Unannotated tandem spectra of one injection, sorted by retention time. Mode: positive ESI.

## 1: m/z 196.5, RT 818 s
175.0 100
157.0 66
180.0 40
139.0 36
158.0 35
141.0 31
131.0 27
116.0 27
178.9 25
166.1 24
118.9 23
135.1 22
176.0 22
144.9 22
171.0 21
113.9 21
172.0 21
139.0 21
177.0 21
186.9 20
147.0 19
159.0 19

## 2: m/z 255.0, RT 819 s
216.9 100
230.9 71
221.9 64
237.0 51
235.0 44
240.4 43
176.9 42
115.0 40
149.1 40
184.5 39
198.9 38
202.9 37
208.4 37
171.0 36
196.0 36
212.9 36
141.9 35
212.9 35
239.9 35
204.0 34
249.0 33
186.0 33

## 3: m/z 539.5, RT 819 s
498.5 100
507.5 76
480.5 44
368.5 42
442.5 39
395.5 28
499.5 26
508.5 24
377.5 24
452.0 23
508.0 23
451.9 23
498.8 22
415.0 22
424.5 22
451.5 21
441.8 21
501.9 21
489.5 21
489.9 21
386.5 21
392.8 21

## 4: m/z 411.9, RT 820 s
370.9 100
292.9 84
332.9 78
351.9 64
274.9 63
350.9 63
371.9 60
316.9 59
368.9 56
334.9 54
352.9 46
331.9 45
388.9 44
317.9 43
274.9 39
275.0 36
330.2 36
344.0 36
347.2 36
310.9 36
284.3 35
367.9 35

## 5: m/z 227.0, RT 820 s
101.9 100
173.9 74
191.9 74
100.9 65
210.0 65
201.0 65
133.0 64
141.0 64
139.0 61
136.0 60
147.9 60
114.0 57
120.0 57
180.0 57
160.9 56
120.9 55
212.9 55
89.0 55
180.9 54
185.0 54
138.0 53
201.9 51

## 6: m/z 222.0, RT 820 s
159.0 100
141.0 100
177.0 93
171.0 74
195.0 53
182.0 45
200.0 43
144.9 41
180.9 40
102.0 39
160.9 34
114.0 33
160.0 33
196.4 32
164.9 31
165.1 29
190.9 29
178.9 28
199.1 28
145.9 27
164.9 26
212.9 26

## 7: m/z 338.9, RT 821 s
296.9 100
286.6 79
278.9 75
262.9 75
300.9 73
316.9 69
338.9 68
270.5 66
233.9 63
271.9 62
244.9 61
264.9 59
270.0 59
305.9 59
261.9 56
314.9 56
270.9 55
326.9 54
209.9 53
304.9 53
243.9 52
281.9 51

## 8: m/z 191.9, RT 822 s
168.9 100
159.1 75
160.9 55
135.0 51
162.0 45
173.0 42
178.9 42
101.0 42
132.0 42
134.9 42
177.9 42
122.9 41
154.0 41
104.0 39
148.1 39
157.0 39
134.1 38
182.9 37
107.1 36
122.0 36
161.9 34
125.0 33

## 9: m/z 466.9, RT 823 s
370.9 100
352.9 62
388.9 51
253.4 50
364.8 50
430.3 50
344.9 46
371.8 46
256.9 46
398.8 45
141.0 44
224.9 42
316.8 42
228.6 40
236.9 40
350.9 40
311.8 39
380.9 39
376.3 38
376.9 37
326.9 37
389.8 37

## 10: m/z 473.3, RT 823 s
473.3 100
200.1 81
202.1 53
366.9 36
326.4 34
373.2 34
396.3 32
403.8 32
365.9 31
355.6 31
359.2 31
412.8 30
363.8 29
394.8 29
352.9 27
270.5 27
270.1 26
338.9 26
370.8 26
434.9 26
313.9 25
400.8 25

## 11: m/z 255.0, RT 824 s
216.9 100
168.9 81
234.9 78
236.9 78
223.0 56
200.9 54
255.0 53
198.9 52
218.9 52
193.0 50
218.9 49
159.9 49
222.0 49
203.2 48
230.9 48
121.1 47
185.9 47
221.9 47
162.0 46
188.9 44
206.6 44
211.9 44

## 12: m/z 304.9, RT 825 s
245.9 100
244.9 80
227.9 75
263.9 74
213.9 66
191.4 63
280.9 57
235.9 52
260.4 51
233.4 50
261.0 50
267.9 50
284.9 50
301.9 49
216.9 48
228.9 48
252.9 47
296.6 47
217.4 47
269.9 47
264.9 46
204.9 45

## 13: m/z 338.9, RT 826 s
282.9 100
216.9 79
298.9 75
230.9 68
314.9 60
330.4 58
263.3 58
204.5 56
243.9 53
250.9 53
254.9 52
320.9 52
271.9 51
306.9 50
174.9 50
174.9 49
277.9 49
299.9 49
268.9 48
291.9 47
267.8 47
225.9 45

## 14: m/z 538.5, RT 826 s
498.5 100
507.5 75
395.5 50
424.5 49
442.5 48
489.5 41
510.0 39
451.5 36
386.5 36
480.5 36
433.5 35
461.8 35
508.0 34
481.0 33
417.8 32
387.0 31
434.3 29
375.9 28
396.8 28
460.5 28
438.8 27
471.8 27

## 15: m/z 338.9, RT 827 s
278.9 100
296.9 99
266.9 63
331.9 63
232.4 61
311.2 60
290.9 60
231.4 51
308.9 51
260.9 50
287.9 50
188.9 49
230.9 48
248.4 48
235.1 47
275.4 47
282.4 47
307.9 47
261.9 46
138.9 45
234.9 45
246.4 45

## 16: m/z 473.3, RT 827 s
473.3 100
200.1 32
434.9 23
347.8 22
399.8 22
404.3 22
298.0 22
410.4 22
356.9 21
359.9 21
367.8 20
299.9 20
367.9 19
352.9 19
203.0 18
429.3 18
414.9 18
280.9 18
357.8 18
450.9 18
355.4 17
420.5 17

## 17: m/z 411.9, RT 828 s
370.9 100
332.9 71
334.9 48
368.9 41
316.8 40
388.9 39
310.9 36
371.9 34
314.9 34
290.9 32
314.9 32
274.9 30
340.2 29
341.2 29
338.3 29
379.0 28
326.9 28
353.9 27
367.4 27
292.9 27
331.2 27
334.5 26

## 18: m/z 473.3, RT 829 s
473.3 100
200.1 61
385.8 42
429.8 40
396.9 35
396.0 33
202.1 31
242.9 31
189.0 30
333.8 30
425.5 30
252.9 29
378.4 29
394.8 29
410.3 29
429.4 29
146.6 27
347.3 27
346.8 26
335.0 26
310.9 25
366.9 25

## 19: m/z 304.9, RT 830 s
263.9 100
227.9 63
245.9 47
264.9 40
274.4 31
244.9 30
218.9 27
242.9 27
260.9 27
177.1 26
245.1 26
229.9 26
218.0 25
283.9 25
201.4 24
292.4 24
228.2 24
269.9 24
225.1 23
240.9 23
151.0 23
282.4 23

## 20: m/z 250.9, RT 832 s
191.9 100
216.9 98
232.9 91
205.9 59
182.9 55
210.9 55
210.0 51
199.4 50
234.0 50
155.9 49
239.4 49
225.0 49
234.9 49
116.0 47
204.4 46
227.4 46
164.0 45
194.9 45
187.9 45
214.0 44
118.0 43
167.9 43

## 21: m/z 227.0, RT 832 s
191.9 100
122.9 97
167.0 95
102.0 88
121.0 82
179.0 82
98.0 77
182.9 71
158.4 64
194.9 63
158.0 62
122.4 60
155.9 59
200.9 59
135.0 56
132.9 54
164.0 52
105.0 51
153.0 50
174.4 50
185.0 50
142.0 50

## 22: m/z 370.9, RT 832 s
354.9 100
336.9 97
370.9 82
319.4 68
328.0 68
267.9 63
275.9 63
259.0 56
264.9 56
198.9 55
299.9 55
336.9 55
287.4 54
341.6 54
298.0 52
200.9 51
308.9 50
264.9 50
267.5 50
331.9 50
181.9 49
329.9 49

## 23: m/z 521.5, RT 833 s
442.5 100
507.5 83
395.5 74
498.5 53
428.7 43
396.9 41
424.5 40
407.9 38
459.8 38
489.5 38
451.5 36
401.2 35
469.5 34
499.0 34
427.4 34
452.0 34
427.3 33
407.3 33
440.2 32
396.0 31
392.9 30
460.8 30

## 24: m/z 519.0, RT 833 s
507.5 100
442.5 87
451.5 63
454.8 54
411.8 53
447.8 52
507.5 51
448.8 49
396.0 48
457.8 48
476.4 46
333.5 45
395.5 45
420.8 45
391.9 43
507.6 43
461.0 43
379.8 41
444.9 41
481.0 41
370.8 41
519.0 41

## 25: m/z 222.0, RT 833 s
141.0 100
134.9 75
177.0 67
159.0 46
122.9 38
116.9 33
190.5 32
171.0 29
102.0 28
182.9 28
169.9 27
139.0 25
193.0 25
121.0 24
153.0 24
142.0 23
146.9 23
179.0 23
98.0 23
134.0 23
172.4 23
191.9 20

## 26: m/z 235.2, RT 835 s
183.9 100
168.9 99
198.9 79
200.9 77
177.0 57
162.0 50
167.9 50
155.9 48
201.0 48
216.9 48
132.1 47
134.9 46
116.9 45
193.4 45
234.9 45
182.9 44
191.9 43
192.0 41
173.9 39
109.0 39
212.9 39
228.9 38

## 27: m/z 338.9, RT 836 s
314.9 100
278.9 60
296.9 54
295.4 51
265.4 43
282.0 43
223.4 42
242.9 41
315.9 41
101.0 41
186.9 41
259.4 41
152.2 39
269.9 39
259.9 38
274.0 38
298.9 38
115.0 38
241.5 38
252.9 38
280.9 38
240.9 37

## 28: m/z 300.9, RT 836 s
262.9 100
216.9 80
252.0 58
191.5 54
218.9 53
243.9 50
244.9 50
272.4 50
269.9 50
175.0 49
193.9 49
195.9 49
230.9 49
205.4 47
207.0 46
207.9 46
192.9 45
229.1 45
253.0 45
221.9 45
194.9 44
257.9 43

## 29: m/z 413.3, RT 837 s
386.9 100
370.9 92
316.9 75
352.9 70
334.9 60
346.5 51
368.9 42
350.9 38
294.9 36
369.9 36
296.8 36
167.8 35
283.9 35
314.9 35
354.9 34
252.9 33
294.4 33
330.9 33
333.8 33
376.9 33
338.8 33
384.8 33

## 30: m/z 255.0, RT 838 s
198.9 100
183.9 92
236.9 66
177.9 53
255.0 47
204.4 45
162.9 45
223.4 43
239.9 43
185.9 42
183.9 41
208.9 40
210.9 39
234.9 39
221.9 38
109.0 37
218.9 37
252.9 37
195.9 37
203.9 36
180.9 35
212.9 35

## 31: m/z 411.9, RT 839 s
370.9 100
332.9 76
350.9 69
352.9 62
334.9 60
316.9 57
315.9 48
292.9 41
310.9 41
333.9 35
341.2 33
260.3 32
98.0 31
315.9 31
371.9 31
323.8 31
320.9 30
341.2 30
302.9 30
230.9 29
386.9 29
332.4 28

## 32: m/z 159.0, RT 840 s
116.9 100
105.0 31
159.0 28
148.0 26
89.0 25
143.0 24
122.0 23
135.0 22
134.9 22
98.0 21
116.0 21
153.0 21
121.0 20
134.0 20
118.9 19
100.9 19
122.9 18
125.0 18
140.0 17
154.9 16
157.0 15
150.0 15

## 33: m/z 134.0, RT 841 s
116.0 100
134.0 95
116.9 87
107.0 79
134.1 75
126.0 51
98.0 49
121.1 41
132.1 38
98.5 33
120.1 29
125.0 19
134.2 15
98.7 11
134.3 9

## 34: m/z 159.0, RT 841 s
134.0 100
116.9 72
102.0 56
143.5 49
153.0 45
131.5 44
107.5 44
157.0 38
117.0 37
116.0 36
99.0 33
125.0 33
120.0 32
120.0 32
120.9 29
143.5 26
141.0 25
132.0 25
143.0 14
118.9 10
95.9 4

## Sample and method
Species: Homo sapiens
Mass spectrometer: maXis
Preparation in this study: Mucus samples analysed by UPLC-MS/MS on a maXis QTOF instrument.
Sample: material: sinus mucus
Title: CF sinusitis samples
Tags: cystic fibrosis, sinusitis, sputum
